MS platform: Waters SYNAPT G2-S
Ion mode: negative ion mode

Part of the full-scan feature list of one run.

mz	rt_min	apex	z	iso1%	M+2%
278.102	3.37	8.8e2	-	-	-
321.098	3.37	4.7e2	-	-	-
403.104	3.37	3.1e2	-	-	-
497.196	3.43	2.3e3	-	-	-
471.183	3.43	1.9e3	-	-	-
303.108	3.43	1.7e3	-	-	-
317.159	3.43	1.4e3	-	-	-
499.213	3.43	9.2e2	-	-	-
313.165	3.49	2.2e3	-	-	-
371.096	3.49	1.6e3	-	-	-
366.062	3.49	1.3e3	-	-	-
233.081	3.49	1.2e3	-	-	-
261.075	3.49	9.7e2	-	-	-
647.228	3.49	8.9e2	-	-	-
181.050	3.49	7.3e2	-	-	-
360.150	3.49	6.0e2	-	-	-
128.035	3.49	6.0e2	-	-	-
395.134	3.49	5.5e2	-	-	-
287.091	3.49	5.1e2	-	-	-
459.185	3.49	4.9e2	-	-	-
185.081	3.57	2.5e3	-	-	-
149.061	3.57	2.4e3	-	-	-
131.037	3.57	2.4e3	-	-	-
191.070	3.57	1.8e3	-	-	-
281.033	3.57	1.6e3	-	-	-
269.138	3.57	1.4e3	-	-	-
401.084	3.57	1.2e3	-	-	-
493.167	3.57	1.1e3	-	-	-
217.048	3.57	9.9e2	-	-	-
318.136	3.57	8.1e2	-	-	-
429.045	3.63	1.8e3	-	-	-
313.038	3.63	1.3e3	-	-	-
285.170	3.63	1.3e3	-	-	-
407.096	3.63	1.3e3	-	-	-
315.143	3.63	1.3e3	-	-	-
347.169	3.63	9.4e2	-	-	-
230.013	3.63	9.3e2	-	-	-
445.111	3.63	4.4e2	-	-	-
309.042	3.71	2.1e3	-	-	-
383.097	3.71	1.9e3	-	-	-
203.071	3.71	1.8e3	-	-	-
415.159	3.71	1.8e3	-	-	-
423.127	3.71	1.0e3	-	-	-
301.037	3.71	9.4e2	-	-	-
446.187	3.71	6.7e2	-	-	-
497.105	3.71	6.5e2	-	-	-
473.202	3.71	4.2e2	-	-	-
171.102	3.76	1.8e3	-	-	-
411.127	3.76	1.7e3	-	-	-
407.190	3.76	1.7e3	-	-	-
395.076	3.76	1.5e3	-	-	-
467.152	3.76	1.3e3	-	-	-
389.083	3.76	1.2e3	-	-	-
235.099	3.76	1.1e3	-	-	-
223.097	3.76	8.1e2	-	-	-
205.087	3.76	6.2e2	-	-	-
479.152	3.76	4.7e2	-	-	-
549.117	3.84	1.9e3	-	-	-
239.129	3.84	1.6e3	-	-	-
247.097	3.84	1.4e3	-	-	-
339.017	3.84	1.3e3	-	-	-
563.173	3.84	5.8e2	-	-	-
515.209	3.84	5.5e2	-	-	-
289.165	3.90	2.2e3	-	-	-
229.145	3.90	2.2e3	-	-	-
311.149	3.90	1.5e3	-	-	-
149.060	3.90	1.5e3	-	-	-
467.114	3.90	1.1e3	-	-	-
384.129	3.90	1.1e3	-	-	-
387.166	3.90	1.1e3	-	-	-
475.121	3.90	1.0e3	-	-	-
687.259	3.90	8.4e2	-	-	-
242.111	3.90	8.1e2	-	-	-
483.244	3.90	7.0e2	-	-	-
489.098	3.90	3.2e2	-	-	-
495.109	3.96	2.1e3	-	-	-
227.128	3.96	2.0e3	-	-	-
479.116	3.96	1.7e3	-	-	-
181.086	3.96	1.1e3	-	-	-
541.262	3.96	1.1e3	-	-	-
193.086	3.96	1.0e3	-	-	-
281.101	3.96	9.1e2	-	-	-
195.102	3.96	6.0e2	-	-	-
400.131	3.96	4.9e2	-	-	-
291.122	3.96	3.8e2	-	-	-
387.074	4.04	1.1e3	-	-	-
295.116	4.04	7.0e2	-	-	-
471.149	4.04	3.4e2	-	-	-
373.149	4.10	1.9e3	-	-	-
402.183	4.10	1.3e3	-	-	-
435.183	4.10	7.9e2	-	-	-
345.117	4.10	7.5e2	-	-	-
419.096	4.10	6.7e2	-	-	-
733.243	4.10	4.7e2	-	-	-
249.079	4.18	1.9e3	-	-	-
413.217	4.18	1.7e3	-	-	-
163.076	4.18	9.9e2	-	-	-
217.087	4.18	8.8e2	-	-	-
311.023	4.18	6.5e2	-	-	-
356.116	4.18	6.0e2	-	-	-
277.106	4.18	4.2e2	-	-	-
431.066	4.18	4.1e2	-	-	-
247.059	4.18	3.8e2	-	-	-
539.246	4.24	2.2e3	-	-	-
469.168	4.24	1.4e3	-	-	-
471.222	4.24	1.4e3	-	-	-
287.022	4.24	1.1e3	-	-	-
279.086	4.24	7.4e2	-	-	-
305.102	4.24	7.1e2	-	-	-
491.152	4.24	4.7e2	-	-	-
281.139	4.24	4.4e2	-	-	-
487.170	4.32	2.1e3	-	-	-
477.176	4.32	1.9e3	-	-	-
519.148	4.32	1.3e3	-	-	-
421.112	4.32	9.6e2	-	-	-
546.255	4.32	8.8e2	-	-	-
289.108	4.32	4.8e2	-	-	-
431.191	4.38	2.5e3	-	-	-
453.172	4.38	1.7e3	-	-	-
279.123	4.38	7.6e2	-	-	-
501.233	4.38	3.7e2	-	-	-
339.017	4.43	2.3e3	-	-	-
383.170	4.43	2.2e3	-	-	-
377.180	4.43	2.1e3	-	-	-
475.217	4.43	1.7e3	-	-	-
334.132	4.43	1.3e3	-	-	-
259.181	4.43	1.3e3	-	-	-
441.137	4.43	1.2e3	-	-	-
265.144	4.43	8.6e2	-	-	-
475.159	4.43	3.6e2	-	-	-
165.092	4.43	2.4e2	-	-	-
128.035	4.51	1.2e3	-	-	-
329.103	4.51	8.1e2	-	-	-
486.075	4.51	4.8e2	-	-	-
137.024	4.57	2.3e3	-	-	-
345.902	4.57	2.2e3	-	-	-
345.919	4.57	2.1e3	-	-	-
443.130	4.57	1.9e3	-	-	-
157.014	4.57	1.6e3	-	-	-
288.125	4.57	5.7e2	-	-	-
395.094	4.65	2.2e3	-	-	-
495.221	4.65	2.0e3	-	-	-
227.128	4.65	1.9e3	-	-	-
447.125	4.65	1.8e3	-	-	-
285.080	4.65	1.7e3	-	-	-
137.061	4.71	2.1e3	-	-	-
457.169	4.71	1.1e3	-	-	-
262.112	4.71	7.2e2	-	-	-
341.031	4.79	1.1e3	-	-	-
207.102	4.79	7.1e2	-	-	-
289.107	4.79	3.0e2	-	-	-
403.111	4.85	2.4e3	-	-	-
490.075	4.85	2.4e3	-	-	-
549.114	4.85	2.2e3	-	-	-
494.052	4.85	2.2e3	-	-	-
475.111	4.85	1.5e3	1	20	-
367.136	4.85	1.1e3	-	-	-
475.196	4.85	9.4e2	-	-	-
405.108	4.85	8.5e2	-	-	-
435.125	4.85	4.9e2	-	-	-
412.130	4.85	3.9e2	-	-	-
491.156	4.85	2.8e2	-	-	-
221.080	4.99	1.7e3	-	-	-
137.097	4.99	1.5e3	-	-	-
181.086	4.99	1.3e3	-	-	-
183.102	4.99	1.2e3	-	-	-
451.156	4.99	1.1e3	-	-	-
315.180	4.99	9.2e2	-	-	-
381.117	4.99	9.1e2	-	-	-
453.171	5.05	1.6e3	-	-	-
130.966	5.05	1.5e3	-	-	-
611.265	5.05	1.3e3	-	-	-
497.159	5.05	1.1e3	-	-	-
347.206	5.05	8.4e2	-	-	-
541.265	5.05	7.9e2	-	-	-
337.125	5.05	7.3e2	-	-	-
247.096	5.05	6.8e2	-	-	-
384.934	5.05	4.8e2	-	-	-
325.151	5.05	3.4e2	-	-	-
389.143	5.13	2.4e3	-	-	-
493.166	5.13	1.8e3	-	-	-
411.126	5.13	1.7e3	-	-	-
318.135	5.13	1.4e3	-	-	-
149.060	5.13	1.3e3	-	-	-
333.093	5.13	1.1e3	-	-	-
477.138	5.13	6.1e2	-	-	-
221.117	5.13	5.9e2	-	-	-
521.161	5.13	5.1e2	-	-	-
409.149	5.13	4.4e2	-	-	-
479.226	5.18	2.2e3	-	-	-
703.044	5.18	2.0e3	-	-	-
597.053	5.18	1.6e3	-	-	-
346.131	5.18	1.1e3	-	-	-
396.108	5.18	9.1e2	-	-	-
387.199	5.18	9.0e2	-	-	-
545.088	5.18	7.3e2	-	-	-
172.991	5.18	2.9e2	-	-	-
471.222	5.26	2.4e3	1	36	-
413.216	5.26	1.9e3	-	-	-
341.033	5.26	1.3e3	1	22	-
497.238	5.26	6.0e2	-	-	-
389.175	5.26	4.9e2	-	-	-
475.202	5.26	4.1e2	-	-	-
206.972	5.26	3.5e2	-	-	-
455.186	5.26	3.4e2	-	-	-
102.957	5.26	2.8e2	-	-	-
443.190	5.32	1.9e3	-	-	-
239.902	5.32	1.8e3	-	-	-
447.221	5.32	1.7e3	-	-	-
321.181	5.32	1.3e3	-	-	-
195.913	5.32	1.1e3	-	-	-
101.941	5.32	9.8e2	-	-	-
503.155	5.32	5.0e2	-	-	-
243.879	5.32	4.9e2	-	-	-
331.175	5.32	3.4e2	-	-	-
447.161	5.32	3.1e2	-	-	-
131.036	5.32	2.1e2	-	-	-
145.931	5.38	2.4e3	-	-	-
285.043	5.38	1.3e3	-	-	-
248.960	5.38	1.3e3	-	-	-
485.165	5.38	1.1e3	-	-	-
242.944	5.38	8.6e2	-	-	-
525.232	5.38	7.7e2	-	-	-
316.947	5.38	6.9e2	-	-	-
427.122	5.38	6.7e2	-	-	-
319.120	5.38	2.9e2	-	-	-
317.880	5.38	2.8e2	-	-	-
451.157	5.46	2.5e3	-	-	-
477.173	5.46	1.7e3	-	-	-
367.012	5.46	1.7e3	-	-	-
427.157	5.46	1.6e3	-	-	-
235.925	5.46	1.3e3	-	-	-
341.157	5.46	1.1e3	-	-	-
180.973	5.46	7.5e2	-	-	-
151.923	5.46	7.0e2	-	-	-
469.167	5.46	5.6e2	-	-	-
289.885	5.46	5.5e2	-	-	-
265.145	5.46	4.6e2	-	-	-
254.926	5.46	3.4e2	-	-	-
289.067	5.52	1.5e3	-	-	-
146.961	5.52	7.2e2	-	-	-
359.079	5.52	6.5e2	-	-	-
273.044	5.52	4.6e2	-	-	-
499.176	5.52	4.3e2	-	-	-
149.908	5.52	2.8e2	-	-	-
473.105	5.60	1.7e3	-	-	-
375.164	5.60	1.7e3	-	-	-
320.154	5.60	1.6e3	-	-	-
383.134	5.60	1.4e3	-	-	-
103.004	5.60	1.3e3	-	-	-
261.077	5.60	1.2e3	-	-	-
114.028	5.60	9.1e2	-	-	-
301.202	5.60	5.8e2	-	-	-
271.873	5.60	2.5e2	-	-	-
449.201	5.65	1.6e3	-	-	-
272.151	5.65	1.1e3	-	-	-
159.045	5.65	4.0e2	-	-	-
430.179	5.65	3.3e2	-	-	-
433.078	5.65	3.0e2	-	-	-
149.059	5.73	1.3e3	-	-	-
472.200	5.79	2.4e3	-	-	-
453.136	5.79	1.4e3	-	-	-
207.065	5.79	1.3e3	-	-	-
241.017	5.79	1.0e3	-	-	-
297.043	5.79	1.0e3	-	-	-
346.131	5.79	5.0e2	-	-	-
455.153	5.85	2.4e3	-	-	-
473.201	5.85	2.2e3	-	-	-
449.142	5.85	2.0e3	-	-	-
477.136	5.85	8.5e2	-	-	-
265.106	5.93	1.5e3	-	-	-
391.161	5.93	1.3e3	-	-	-
349.149	5.93	1.2e3	-	-	-
229.144	5.93	1.0e3	-	-	-
449.202	5.99	2.4e3	-	-	-
461.202	5.99	2.0e3	-	-	-
531.167	5.99	1.8e3	-	-	-
409.149	5.99	1.7e3	-	-	-
435.129	5.99	9.2e2	-	-	-
369.062	5.99	8.5e2	-	-	-
541.201	5.99	8.3e2	-	-	-
449.236	5.99	5.9e2	-	-	-
259.181	6.07	2.4e3	-	-	-
141.092	6.07	1.5e3	-	-	-
348.147	6.07	1.2e3	-	-	-
336.148	6.07	1.1e3	-	-	-
429.137	6.07	1.1e3	-	-	-
493.208	6.07	1.1e3	-	-	-
237.076	6.07	9.3e2	-	-	-
449.106	6.07	7.7e2	-	-	-
479.152	6.07	7.7e2	-	-	-
387.237	6.07	7.4e2	-	-	-
435.221	6.07	6.4e2	-	-	-
285.170	6.13	2.4e3	-	-	-
507.146	6.13	2.4e3	-	-	-
495.222	6.13	2.2e3	-	-	-
320.152	6.13	1.7e3	-	-	-
285.133	6.13	1.7e3	-	-	-
491.152	6.13	1.4e3	-	-	-
233.079	6.13	1.2e3	-	-	-
447.128	6.13	7.9e2	-	-	-
211.097	6.13	7.1e2	-	-	-
378.185	6.13	5.7e2	-	-	-
475.216	6.21	2.3e3	-	-	-
245.080	6.21	1.2e3	-	-	-
343.174	6.21	9.9e2	-	-	-
433.151	6.21	9.2e2	-	-	-
347.206	6.21	8.9e2	-	-	-
177.092	6.21	7.7e2	-	-	-
155.108	6.27	2.1e3	-	-	-
477.211	6.27	2.0e3	-	-	-
344.153	6.27	1.5e3	-	-	-
437.142	6.27	1.5e3	-	-	-
360.183	6.27	1.5e3	1	37	-
481.130	6.27	1.4e3	-	-	-
443.155	6.27	1.2e3	-	-	-
463.122	6.27	1.1e3	-	-	-
459.186	6.27	9.3e2	-	-	-
350.163	6.33	1.7e3	-	-	-
269.175	6.33	1.6e3	-	-	-
491.211	6.33	1.5e3	-	-	-
399.163	6.33	8.4e2	-	-	-
397.185	6.33	8.1e2	-	-	-
485.201	6.33	8.1e2	-	-	-
531.278	6.41	2.5e3	-	-	-
405.175	6.41	2.4e3	-	-	-
505.205	6.41	2.2e3	-	-	-
525.230	6.41	2.2e3	-	-	-
454.177	6.41	1.2e3	-	-	-
257.175	6.41	1.1e3	-	-	-
425.143	6.47	2.2e3	-	-	-
103.003	6.47	2.2e3	-	-	-
533.294	6.47	2.0e3	-	-	-
467.166	6.47	1.8e3	-	-	-
295.153	6.47	1.6e3	-	-	-
525.193	6.47	1.6e3	-	-	-
501.232	6.47	1.2e3	-	-	-
427.099	6.47	9.8e2	-	-	-
535.310	6.47	9.0e2	-	-	-
325.201	6.55	2.4e3	-	-	-
373.186	6.55	2.4e3	-	-	-
299.149	6.55	2.4e3	-	-	-
401.180	6.55	2.3e3	-	-	-
485.237	6.55	2.3e3	-	-	-
451.156	6.55	2.1e3	-	-	-
506.267	6.55	1.9e3	-	-	-
157.014	6.55	1.7e3	-	-	-
505.167	6.55	1.5e3	-	-	-
283.154	6.55	1.4e3	-	-	-
131.035	6.55	1.2e3	-	-	-
299.185	6.61	2.4e3	-	-	-
547.214	6.61	2.0e3	-	-	-
532.284	6.61	1.5e3	-	-	-
627.335	6.61	1.5e3	-	-	-
481.169	6.61	1.5e3	-	-	-
376.179	6.61	1.3e3	-	-	-
487.217	6.61	1.1e3	-	-	-
267.159	6.61	9.4e2	-	-	-
545.258	6.61	8.6e2	-	-	-
485.271	6.61	7.0e2	-	-	-
461.182	6.69	2.0e3	-	-	-
181.123	6.69	1.8e3	-	-	-
297.170	6.69	1.7e3	-	-	-
365.124	6.69	1.5e3	-	-	-
469.204	6.69	1.3e3	-	-	-
364.177	6.69	1.2e3	-	-	-
553.261	6.69	1.1e3	-	-	-
367.211	6.69	1.1e3	-	-	-
315.180	6.75	2.4e3	-	-	-
557.294	6.75	2.1e3	-	-	-
362.199	6.75	2.0e3	-	-	-
584.230	6.75	1.7e3	-	-	-
317.160	6.75	1.7e3	-	-	-
407.170	6.75	1.7e3	-	-	-
552.245	6.75	1.6e3	-	-	-
391.233	6.75	1.5e3	-	-	-
475.253	6.75	9.9e2	-	-	-
353.197	6.75	9.5e2	-	-	-
435.166	6.75	6.8e2	-	-	-
495.183	6.81	2.3e3	-	-	-
519.314	6.81	2.1e3	-	-	-
331.211	6.81	1.6e3	-	-	-
329.195	6.81	1.5e3	-	-	-
232.059	6.81	1.4e3	-	-	-
311.186	6.81	1.3e3	-	-	-
313.201	6.81	1.2e3	-	-	-
453.248	6.81	1.1e3	-	-	-
251.164	6.81	1.1e3	-	-	-
321.170	6.81	1.0e3	-	-	-
374.197	6.81	9.3e2	-	-	-
209.118	6.89	1.7e3	-	-	-
339.179	6.89	1.4e3	-	-	-
301.201	6.89	1.3e3	-	-	-
351.217	6.89	9.4e2	-	-	-
390.192	6.89	9.1e2	-	-	-
529.300	6.89	6.4e2	-	-	-
489.307	6.89	5.5e2	-	-	-
401.216	6.95	2.2e3	-	-	-
402.193	6.95	1.2e3	-	-	-
491.283	6.95	1.1e3	-	-	-
